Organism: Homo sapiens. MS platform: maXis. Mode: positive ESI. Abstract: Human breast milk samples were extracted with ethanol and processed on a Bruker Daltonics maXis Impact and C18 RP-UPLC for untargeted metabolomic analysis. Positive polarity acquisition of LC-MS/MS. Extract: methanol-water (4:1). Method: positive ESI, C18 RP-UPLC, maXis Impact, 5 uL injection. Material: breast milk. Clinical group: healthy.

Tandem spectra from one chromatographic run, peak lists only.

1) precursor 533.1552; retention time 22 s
# +++ 20-100%
191.038 200.044 263.061 272.066 281.071 353.090 362.096
# ++ 5-20%
182.033 261.028 279.040 321.047 332.088 344.085 363.097 381.069
# + 0-5%
219.014 242.054 243.019 254.053 322.053 323.079 363.058

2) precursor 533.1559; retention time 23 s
# +++ 20-100%
191.038 200.044 263.060 272.065 281.072 353.091 362.097
# ++ 5-20%
182.033 261.029 279.039 321.050 344.086 354.095 363.103
# + 0-5%
152.023 209.052 242.052 251.060 323.078 332.087 363.062 381.074

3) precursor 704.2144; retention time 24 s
# +++ 20-100%
362.097 365.105
# ++ 5-20%
163.060 366.110
# + 0-5%
138.055 145.049 204.087 263.059 272.065 281.071 325.114 343.125 353.092 363.100

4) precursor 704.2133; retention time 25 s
# +++ 20-100%
362.097 365.105
# ++ 5-20%
163.060 366.108
# + 0-5%
138.054 145.049 204.087 263.060 272.066 281.070 325.112 343.124 353.093 363.098

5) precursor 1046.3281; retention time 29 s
# +++ 20-100%
362.097 533.155
# ++ 5-20%
325.113 363.102 365.104 533.653 534.158
# + 0-5%
163.060 204.088 343.121 344.121 353.092 360.145 364.095 366.103 366.135 534.654 535.148 702.223 702.724

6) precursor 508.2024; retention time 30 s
# +++ 20-100%
120.080 166.086
# ++ 5-20%
121.086 131.048 149.059 167.091 365.107
# + 0-5%
91.039 97.038 103.053 107.053 138.060 145.047 163.062 214.986 263.076 264.069 321.047 325.116 337.090 366.119 457.064

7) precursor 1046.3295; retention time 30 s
# +++ 20-100%
362.096 533.156
# ++ 5-20%
163.060 325.114 363.102 365.106 533.656 534.154
# + 0-5%
343.120 353.094 360.151 364.095 366.138 534.653 702.236 704.215 704.718

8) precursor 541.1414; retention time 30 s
# +++ 20-100%
127.038 145.051 163.060 276.998 337.022 379.039 397.045
# ++ 5-20%
168.058 172.971 198.973 219.009 234.992 275.009 293.014 294.005 295.015 319.003 352.072 361.085 365.108 377.035 380.036

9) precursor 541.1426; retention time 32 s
# +++ 20-100%
145.050 276.998 295.011 379.034 397.043
# ++ 5-20%
163.060 190.019 198.971 234.000 234.994 261.037 278.003 279.004 279.043 280.048 289.000 307.005 337.030 361.072 380.035 409.044 456.056

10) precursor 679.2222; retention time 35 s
# +++ 20-100%
365.106
# ++ 5-20%
337.106 366.109
# + 0-5%
91.046 138.052 145.051 168.068 200.042 203.963 272.062 277.005 305.085 325.125 334.058 338.109 357.031 362.095 371.013 435.131

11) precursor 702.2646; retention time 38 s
# +++ 20-100%
163.060 362.097 365.104
# ++ 5-20%
127.039 145.049 263.060 272.066 281.071 325.112 353.091
# + 0-5%
85.028 91.038 146.053 164.062 181.072 191.036 200.043 326.112 332.089 343.125 344.084 363.101

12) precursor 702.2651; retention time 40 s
# +++ 20-100%
163.060 353.091 362.095 365.102
# ++ 5-20%
145.049 272.062 325.115 344.086 363.100
# + 0-5%
91.032 99.045 127.038 181.072 191.039 200.044 204.088 263.063 281.071 321.048 326.107 343.127 364.097

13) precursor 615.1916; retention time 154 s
# +++ 20-100%
337.105
# ++ 5-20%
301.071 338.108
# + 0-5%
236.982 256.220 279.090 302.075 303.065 323.069 395.041 403.037 413.032 445.404 475.729 477.030 490.456 496.052 501.259 513.851 553.330

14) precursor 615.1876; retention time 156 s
# +++ 20-100%
337.104
# ++ 5-20%
301.071 338.107
# + 0-5%
279.089 302.067 303.065 335.954 339.107 358.077 380.944 386.940 387.922 413.018 420.027 450.525 473.049 498.907 499.010 544.885 569.942 597.150

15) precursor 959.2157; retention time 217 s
# +++ 20-100%
183.149 211.144 286.174 385.247
# ++ 5-20%
287.176 712.574 763.840 830.369 858.905 888.178
# + 0-5%
215.083 215.145 352.206 401.240 615.899 666.642 683.189 721.677 787.596 831.787 887.660 911.932

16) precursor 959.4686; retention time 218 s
# +++ 20-100%
183.146 211.144 286.176
# ++ 5-20%
189.122 287.178 858.384 858.904
# + 0-5%
155.120 172.115 184.159 197.123 212.144 252.134 385.246 680.313 791.739 821.614 826.659 830.628 858.635 859.404 898.463

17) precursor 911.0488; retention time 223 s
# +++ 20-100%
183.150 233.167 286.176
# ++ 5-20%
129.102 189.124 211.142 240.127 261.154 287.181 318.193 386.245 440.309 490.982 497.912 603.311 636.278 716.775 740.255 757.139 768.670 802.395 854.033

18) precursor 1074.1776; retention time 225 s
# +++ 20-100%
286.175
# ++ 5-20%
183.148 211.145 213.168 284.161 285.166 287.186 315.128 383.240 385.247 627.326 636.039 746.836 756.950 757.334 830.718 845.422 846.030 903.427 928.435 979.131 989.323

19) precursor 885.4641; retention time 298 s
# +++ 20-100%
115.087 169.131 183.149 198.123 211.146 212.141 217.132 226.120 226.159 245.126 309.154 323.172 327.169 340.160 436.251 453.242 500.289 507.225 578.306 624.366 697.366
# ++ 5-20%
598.300

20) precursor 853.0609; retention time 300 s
# +++ 20-100%
110.069 183.148 198.124 211.142 226.118 233.129 436.255
# ++ 5-20%
115.088 120.078 136.075 169.133 227.108 245.127 282.178 325.181 339.200 340.180 354.181 367.235 507.216 624.372 697.368

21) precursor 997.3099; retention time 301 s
# +++ 20-100%
183.147 198.123 211.143 226.118 323.171 436.252 453.246
# ++ 5-20%
110.071 115.084 197.128 268.165 324.227 339.201 340.177 354.179 410.242 473.237 500.279 511.281 624.376 629.321 716.346

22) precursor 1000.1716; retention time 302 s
# +++ 20-100%
183.149 211.142 226.119 624.369
# ++ 5-20%
136.075 198.124 217.134 226.153 233.132 245.128 323.169 340.165 354.177 356.192 410.240 436.253 453.247 470.239 511.289 578.311 598.304 697.371

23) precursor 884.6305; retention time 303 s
# +++ 20-100%
183.148 211.143 226.117 323.170
# ++ 5-20%
110.071 115.085 136.075 198.122 217.135 226.153 227.114 245.129 252.112 268.164 282.179 325.187 339.203 340.189 354.175 410.238 436.247 511.292

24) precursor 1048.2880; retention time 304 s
# +++ 20-100%
120.082 129.102 169.133 183.150 197.127 198.123 211.144 226.120 227.108 309.155 323.170 324.224 327.161 339.203 340.164 354.175 436.256 448.230 511.288 572.320 624.370 697.372

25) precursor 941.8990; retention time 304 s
# +++ 20-100%
110.072 115.088 169.134 183.149 198.122 211.143 217.134 226.117 226.153 309.157 323.174 354.179 356.186 436.251 453.243 507.220 598.300 624.365 698.365 753.446
# ++ 5-20%
388.158 719.400

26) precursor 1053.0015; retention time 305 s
# +++ 20-100%
110.072 136.076 169.097 169.135 183.148 197.130 198.128 211.143 226.120 309.156 323.171 327.165 354.171 436.259 453.247 507.222
# ++ 5-20%
115.086 184.148 318.147 405.227 578.319 624.367

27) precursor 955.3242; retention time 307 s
# +++ 20-100%
183.148 226.119 436.253 453.246
# ++ 5-20%
101.073 110.071 115.092 200.142 205.122 211.145 215.141 217.135 245.127 318.144 325.222 340.161 354.176 367.217 408.257 410.238 487.276 862.471

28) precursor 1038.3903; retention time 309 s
# +++ 20-100%
183.150 198.123 211.144 212.145 226.117 323.170 436.262 453.238 624.369
# ++ 5-20%
136.077 169.096 169.139 184.155 200.141 268.166 282.176 324.230 339.202 344.194 367.230 511.283 625.371

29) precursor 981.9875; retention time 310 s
# +++ 20-100%
101.070 110.072 155.117 169.132 183.149 203.125 211.143 212.147 226.118 227.121 309.155 323.168 354.175 436.249 511.289 624.376
# ++ 5-20%
159.115 197.128 198.121 233.128 327.164 649.445

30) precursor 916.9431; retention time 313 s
# +++ 20-100%
110.072 169.133 183.147 198.125 211.143 217.134 226.119 226.153 227.119 245.127 323.170 339.200 354.176 436.255 511.286 624.370 640.368
# ++ 5-20%
282.178 309.154 327.165 598.310 697.368
